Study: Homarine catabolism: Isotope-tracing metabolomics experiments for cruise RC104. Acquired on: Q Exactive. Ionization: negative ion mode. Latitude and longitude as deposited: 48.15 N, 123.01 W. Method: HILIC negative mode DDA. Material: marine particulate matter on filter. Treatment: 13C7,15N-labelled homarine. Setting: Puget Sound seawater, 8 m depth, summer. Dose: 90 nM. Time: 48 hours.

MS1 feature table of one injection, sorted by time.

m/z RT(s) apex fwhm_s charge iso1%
153.0294 1228 1.7e4 10 - -
155.0352 1228 1.7e4 14 - -
164.0648 1228 1.7e4 22 - -
143.0351 1228 1.6e4 27 - -
158.0542 1228 1.6e4 8 - -
203.0568 1228 1.6e4 16 - -
169.0509 1228 1.6e4 15 - -
119.0349 1228 1.4e4 34 - -
71.0125 1228 1.3e4 41 - -
168.0404 1228 1.3e4 17 - -
176.0567 1228 1.3e4 19 - -
84.0441 1229 1.4e4 60 - -
155.0450 1229 1.2e4 12 - -
272.9238 1230 5.8e4 328 - -
61.0255 1230 1.8e4 95 - -
61.1153 1232 1.7e4 7 - -
180.0768 1232 1.3e4 43 - -
241.9226 1233 2.3e4 36 - -
229.9150 1233 1.5e4 12 - -
203.9281 1234 2.2e4 45 - -
103.0135 1234 1.3e4 11 - -
274.9088 1236 2.3e4 26 - -
265.9096 1236 2.0e4 25 - -
270.0654 1236 1.9e4 17 - -
271.9003 1236 1.7e4 20 - -
141.9652 1237 2.4e4 26 - -
122.0710 1237 1.8e4 15 - -
157.0104 1237 1.7e4 10 - -
61.0032 1237 1.7e4 12 - -
275.8908 1237 1.3e4 25 - -
61.0361 1240 2.8e4 43 - -
174.0774 1240 1.9e4 17 - -
61.0024 1240 1.3e4 26 - -
298.9029 1240 1.3e4 29 - -
61.1149 1241 8.1e4 9 - -
211.2785 1241 3.9e4 10 - -
212.0256 1241 2.0e4 35 - -
162.0774 1241 1.8e4 24 - -
248.9650 1241 1.4e4 6 - -
108.0441 1241 1.3e4 29 - -
326.8748 1241 1.3e4 13 - -
61.0168 1242 8.2e4 6 - -
212.0182 1242 3.1e4 13 - -
92.9742 1242 1.6e4 46 - -
266.9199 1242 1.4e4 27 - -
256.9462 1243 4.2e4 256 - -
215.0819 1243 2.1e4 100 - -
114.9849 1243 1.9e4 139 - -
274.9215 1243 1.8e4 53 - -
338.8954 1243 1.7e4 50 - -
121.0282 1245 2.9e4 14 - -
109.0029 1245 1.2e4 18 - -
122.0234 1246 1.6e4 40 - -
114.0547 1246 1.5e4 29 - -
167.0564 1246 1.4e4 34 - -
157.0104 1246 1.4e4 7 - -
196.0621 1246 1.3e4 16 - -
168.0768 1246 1.2e4 21 - -
138.0184 1247 2.0e4 71 - -
263.9114 1247 1.9e4 25 - -
225.0886 1247 1.7e4 16 - -
137.0708 1247 1.6e4 36 - -
275.4091 1247 1.3e4 19 - -
214.9329 1249 3.9e4 146 - -
243.0994 1249 1.8e4 9 - -
115.0288 1249 1.7e4 36 - -
61.0029 1249 1.3e4 6 - -
123.0380 1250 1.3e4 18 - -
66.0084 1251 6.1e4 14 - -
129.0293 1251 1.8e4 45 - -
79.0288 1251 1.7e4 22 - -
72.0077 1251 1.3e4 54 - -
97.0029 1252 1.7e4 68 - -
159.0301 1252 1.5e4 22 - -
220.0818 1253 3.3e4 10 - -
230.1041 1253 1.7e4 45 - -
316.9010 1253 1.5e4 16 - -
235.1207 1253 1.4e4 23 - -
73.0155 1253 1.4e4 19 - -
184.0619 1255 2.7e4 29 - -
156.0555 1255 2.2e4 19 - -
199.0618 1255 1.8e4 48 - -
174.0774 1255 1.8e4 52 - -
177.0408 1255 1.7e4 16 - -
147.0552 1255 1.7e4 19 - -
93.0273 1255 1.6e4 26 - -
199.9374 1255 1.5e4 78 - -
226.0725 1255 1.5e4 16 - -
85.0030 1255 1.5e4 30 - -
84.0441 1256 1.8e4 22 - -
176.0568 1256 1.6e4 14 - -
304.8860 1256 1.6e4 35 - -
123.0299 1256 1.6e4 61 - -
92.9999 1256 1.3e4 13 - -
172.0506 1256 1.3e4 21 - -
61.0166 1258 4.5e4 8 - -
253.9021 1258 2.5e4 61 - -
273.9247 1258 1.8e4 13 - -
242.4230 1258 1.2e4 13 - -
61.1153 1259 2.2e4 27 - -
157.0106 1259 2.0e4 20 - -
356.8936 1259 1.7e4 148 - -
211.0663 1259 1.2e4 12 - -
155.9992 1262 1.7e4 67 - -
254.9123 1262 1.7e4 47 - -
112.9979 1262 1.2e4 31 - -
61.0168 1263 1.0e5 10 - -
212.0171 1263 3.3e4 66 - -
282.8976 1263 1.9e4 17 - -
61.0018 1263 1.9e4 28 - -
199.1694 1263 1.6e4 32 - -
264.9426 1264 1.8e4 122 - -
261.9128 1264 1.4e4 23 - -
214.0798 1265 9.6e4 11 - -
121.0281 1267 2.7e4 7 - -
153.0294 1267 1.5e4 15 - -
61.0160 1268 6.5e4 8 - -
148.0616 1268 1.4e4 36 - -
155.0450 1269 1.9e4 27 - -
212.1225 1269 1.8e4 92 - -
143.0351 1269 1.5e4 39 - -
243.0994 1269 1.4e4 11 - -
76.9966 1269 1.4e4 14 - -
143.0701 1269 1.3e4 28 - -
131.9966 1270 1.5e4 10 - -
134.9596 1272 2.1e4 8 - -
94.0397 1272 2.0e4 65 - -
322.9179 1272 1.3e4 28 - -
258.9437 1273 1.9e4 43 - -
193.9722 1273 1.6e4 38 - -
121.0030 1273 1.4e4 21 - -
316.9011 1273 1.3e4 28 - -
102.0182 1273 1.2e4 17 - -
122.0235 1273 1.2e4 11 - -
61.0165 1274 9.8e4 6 - -
135.0300 1274 3.5e4 40 - -
176.0455 1274 2.1e4 30 - -
114.0547 1274 2.0e4 29 - -
158.0349 1274 1.6e4 35 - -
123.0380 1274 1.4e4 19 - -
72.9917 1274 1.4e4 7 - -
225.0885 1274 1.4e4 22 - -
107.0601 1274 1.4e4 13 - -
182.0561 1274 1.2e4 15 - -
117.0445 1276 1.5e4 33 - -
187.9298 1277 1.7e4 11 - -
248.9648 1277 1.6e4 23 - -
200.9529 1277 1.5e4 29 - -
159.0665 1278 9.7e4 67 - -
141.0002 1278 6.7e4 105 - -
203.9281 1278 2.1e4 22 - -
210.0776 1278 2.0e4 28 - -
164.0647 1278 1.9e4 75 - -
156.0403 1278 1.8e4 22 - -
207.0881 1278 1.7e4 13 - -
177.0407 1278 1.7e4 10 - -
158.0713 1278 1.7e4 37 - -
61.0036 1278 1.4e4 24 - -
211.0618 1278 1.3e4 6 - -
172.0506 1279 1.3e4 13 - -
105.9346 1281 1.7e4 40 - -
162.0298 1281 1.7e4 56 - -
126.0184 1281 1.6e4 30 - -
127.0136 1281 1.4e4 70 - -
196.0621 1281 1.4e4 17 - -
212.0171 1282 3.3e4 43 - -
156.0555 1282 2.1e4 40 - -
157.0106 1282 1.6e4 10 - -
121.0281 1283 2.8e4 30 - -
212.0257 1283 1.6e4 36 - -
250.9218 1283 1.6e4 12 - -
160.9089 1283 1.3e4 11 - -
190.9177 1285 4.1e4 114 - -
179.0565 1285 2.4e4 8 - -
200.0568 1285 1.7e4 43 - -
133.9434 1286 1.7e4 10 - -
119.0349 1286 1.3e4 19 - -
172.9758 1288 8.7e4 395 - -
61.0171 1288 8.5e4 14 - -
150.9583 1288 4.9e4 19 - -
211.2789 1288 3.9e4 10 - -
160.9483 1288 1.8e4 25 - -
211.9116 1289 4.4e4 9 - -
237.1237 1289 1.7e4 40 - -
92.9742 1289 1.3e4 16 - -
212.2363 1290 4.4e4 25 - -
66.0084 1291 8.0e4 7 - -
235.1208 1291 1.5e4 10 - -
93.0274 1291 1.4e4 16 - -
69.0081 1292 3.0e4 27 - -
298.9030 1292 1.4e4 54 - -
61.9980 1294 3.2e4 76 - -
215.9929 1295 1.9e4 122 - -
61.0014 1295 1.4e4 9 - -
96.0189 1295 1.3e4 29 - -
157.0102 1295 1.2e4 9 - -
261.9127 1296 2.2e4 23 - -
136.9484 1296 1.6e4 25 - -
61.0172 1298 8.3e4 11 - -
140.0453 1299 5.9e4 68 - -
205.0724 1299 2.6e4 14 - -
220.0831 1299 2.0e4 9 - -
158.0712 1299 1.8e4 9 - -
94.0397 1299 1.7e4 18 - -
106.0478 1299 1.6e4 43 - -
230.1040 1299 1.6e4 18 - -
171.1380 1299 1.5e4 37 - -
177.0407 1299 1.4e4 25 - -
217.0722 1299 1.4e4 16 - -
249.9114 1299 1.3e4 8 - -
121.0281 1300 3.4e4 6 - -
263.9113 1300 1.8e4 32 - -
125.0707 1300 1.7e4 53 - -
212.1232 1300 1.6e4 42 - -
156.0404 1302 1.6e4 12 - -
273.9247 1302 1.6e4 31 - -
157.0100 1302 1.4e4 12 - -
227.0572 1303 1.8e4 51 - -
169.0509 1303 1.4e4 11 - -
168.0767 1303 1.3e4 14 - -
139.0613 1303 1.3e4 24 - -
98.9476 1303 1.3e4 25 - -
212.1321 1304 3.2e4 15 - -
156.9073 1304 2.2e4 71 - -
230.9667 1305 2.4e4 33 - -
212.1228 1305 1.7e4 57 - -
150.9583 1306 4.9e4 27 - -
146.0963 1306 2.3e4 50 - -
190.0612 1308 1.5e4 47 - -
203.9281 1309 2.5e4 17 - -
212.0253 1309 1.7e4 33 - -
206.1621 1309 1.3e4 10 - -
324.8820 1309 1.3e4 12 - -
264.9104 1309 1.3e4 8 - -
338.8954 1311 2.1e4 28 - -
283.8796 1311 2.1e4 32 - -
275.8907 1311 2.1e4 33 - -
167.0451 1311 1.6e4 13 - -
80.0240 1311 1.3e4 19 - -
264.9425 1312 1.6e4 14 - -
112.0027 1312 1.2e4 14 - -
304.8858 1315 1.8e4 10 - -
61.0033 1315 1.3e4 30 - -
73.0155 1316 1.9e4 66 - -
273.9246 1316 1.7e4 43 - -
176.0568 1316 1.5e4 30 - -
169.0508 1316 1.3e4 25 - -
61.0364 1318 2.7e4 18 - -
250.9216 1318 1.6e4 14 - -
225.0886 1318 1.6e4 33 - -
200.9529 1318 1.3e4 12 - -
121.0281 1319 3.6e4 28 - -
288.9576 1319 1.5e4 54 - -
61.0161 1321 9.6e4 7 - -
119.0350 1321 1.9e4 35 - -
199.1694 1321 1.8e4 30 - -
135.0187 1322 3.5e4 7 - -
148.0616 1322 1.8e4 34 - -
143.0351 1322 1.5e4 17 - -
218.0676 1322 1.3e4 13 - -
211.0617 1322 1.3e4 13 - -
187.9298 1322 1.2e4 11 - -
173.9765 1323 3.7e4 20 - -
61.0360 1325 3.4e4 41 - -
212.0181 1325 3.3e4 7 - -
235.1207 1325 2.4e4 24 - -
157.0107 1325 2.2e4 22 - -
241.8946 1325 1.8e4 16 - -
293.1756 1325 1.8e4 29 - -
130.0496 1327 1.5e4 14 - -
151.0694 1327 1.3e4 32 - -
61.0165 1328 9.5e4 6 - -
265.9096 1328 1.8e4 17 - -
199.9374 1328 1.7e4 44 - -
124.0139 1330 1.4e4 21 - -
166.9514 1330 1.3e4 11 - -
261.9127 1331 1.9e4 43 - -
219.0881 1331 1.5e4 13 - -
193.9723 1332 1.6e4 15 - -
138.0660 1334 9.6e4 52 - -
176.0567 1334 2.1e4 15 - -
168.0767 1334 2.1e4 26 - -
158.0712 1334 1.9e4 39 - -
167.0563 1334 1.8e4 52 - -
143.0448 1334 1.5e4 14 - -
98.9477 1334 1.3e4 32 - -
187.9297 1334 1.2e4 7 - -
94.0397 1335 2.2e4 13 - -
316.9009 1335 1.5e4 43 - -
143.0701 1335 1.4e4 27 - -
189.0408 1335 1.3e4 21 - -
188.9534 1336 6.8e4 103 - -
298.9029 1336 1.7e4 43 - -
61.1149 1338 9.4e4 22 - -
232.9236 1338 2.0e4 59 - -
185.0459 1338 2.0e4 39 - -
129.0544 1338 1.9e4 35 - -
203.0567 1339 1.7e4 28 - -
254.9123 1339 1.7e4 9 - -
157.0100 1339 1.6e4 11 - -
102.0183 1339 1.3e4 35 - -
200.9529 1339 1.3e4 17 - -
154.0247 1339 1.2e4 21 - -
211.2787 1340 5.0e4 26 - -
61.0027 1340 2.1e4 25 - -
105.9345 1340 1.7e4 22 - -
72.9917 1341 2.1e4 47 - -
229.9150 1341 1.6e4 17 - -
123.0663 1341 1.5e4 8 - -
80.0240 1341 1.4e4 7 - -
180.0404 1343 1.8e4 34 - -
106.0477 1343 1.6e4 17 - -
134.9845 1344 1.2e4 13 - -
61.0019 1345 2.3e4 91 - -
314.8806 1345 2.2e4 10 - -
212.9272 1345 1.5e4 14 - -
61.0170 1346 1.0e5 10 - -
121.0281 1346 3.7e4 22 - -
265.9096 1346 1.7e4 27 - -
199.1694 1346 1.5e4 12 - -
211.0616 1346 1.3e4 9 - -
316.9011 1346 1.3e4 6 - -
79.0288 1348 1.9e4 23 - -
61.0254 1348 1.9e4 78 - -
157.0107 1348 1.9e4 11 - -
172.9692 1348 1.3e4 26 - -
162.0774 1349 3.4e4 14 - -
136.0140 1349 2.0e4 4 - -
148.0616 1349 1.9e4 10 - -
290.9218 1349 1.4e4 8 - -
219.0881 1349 1.3e4 9 - -
171.1380 1351 2.1e4 55 - -
269.9014 1351 1.4e4 17 - -
61.0056 1351 1.3e4 18 - -
92.9999 1351 1.2e4 21 - -
356.8934 1352 1.7e4 10 - -
322.9179 1352 1.4e4 29 - -
122.9662 1353 2.1e4 14 - -
124.0584 1353 1.5e4 17 - -
194.0561 1353 1.3e4 9 - -
167.0450 1353 1.3e4 8 - -
212.1308 1354 3.5e4 73 - -
131.9966 1356 1.2e4 39 - -
255.0993 1357 1.7e4 12 - -
158.0159 1357 1.3e4 46 - -
303.9035 1357 1.2e4 12 - -
234.0989 1358 1.7e4 9 - -
243.0994 1358 1.5e4 13 - -
338.8953 1358 1.4e4 17 - -
295.8869 1358 1.4e4 18 - -
82.0478 1358 1.4e4 42 - -
83.0318 1358 1.3e4 26 - -
254.9124 1358 1.2e4 19 - -
212.0267 1360 1.4e4 14 - -
220.9158 1361 2.1e4 71 - -
304.8859 1362 1.2e4 11 - -
116.9582 1364 2.6e4 105 - -
166.0611 1365 7.8e4 22 - -
202.0725 1365 7.1e4 23 - -
153.0658 1365 2.6e4 5 - -
245.9133 1365 2.1e4 13 - -
61.0258 1365 1.9e4 17 - -
119.0475 1365 1.8e4 26 - -
174.0411 1365 1.7e4 12 - -
220.0832 1365 1.6e4 17 - -
137.0708 1365 1.4e4 45 - -
212.0183 1366 2.6e4 16 - -
149.0821 1366 1.5e4 36 - -
148.0616 1367 1.9e4 16 - -
121.0031 1367 1.7e4 14 - -
143.0814 1367 1.5e4 12 - -
211.0729 1367 1.5e4 23 - -
168.9600 1369 2.5e4 82 - -
114.9849 1369 2.0e4 64 - -
78.9576 1369 1.9e4 19 - -
149.0709 1369 1.5e4 22 - -
228.9330 1369 1.4e4 17 - -
157.0103 1370 2.8e4 20 - -
212.0254 1370 1.7e4 58 - -
146.0963 1370 1.5e4 14 - -
142.0609 1371 1.6e4 14 - -
192.9625 1373 1.3e4 26 - -
137.0456 1374 5.4e4 19 - -
114.0546 1374 1.8e4 33 - -
206.0675 1374 1.2e4 14 - -
229.0837 1374 1.2e4 8 - -
94.0395 1375 2.6e4 21 - -
216.0763 1375 1.3e4 16 - -
270.0653 1377 2.1e4 44 - -
199.0728 1377 1.8e4 34 - -
61.0039 1377 1.6e4 10 - -
222.9141 1377 1.4e4 9 - -
123.7030 1377 1.3e4 30 - -
136.9388 1377 1.3e4 19 - -
69.0162 1378 1.5e4 9 - -
207.9523 1379 4.3e4 82 - -
178.0723 1379 2.2e4 27 - -
80.0240 1379 2.1e4 16 - -
92.9742 1379 1.6e4 10 - -
199.9374 1379 1.5e4 10 - -
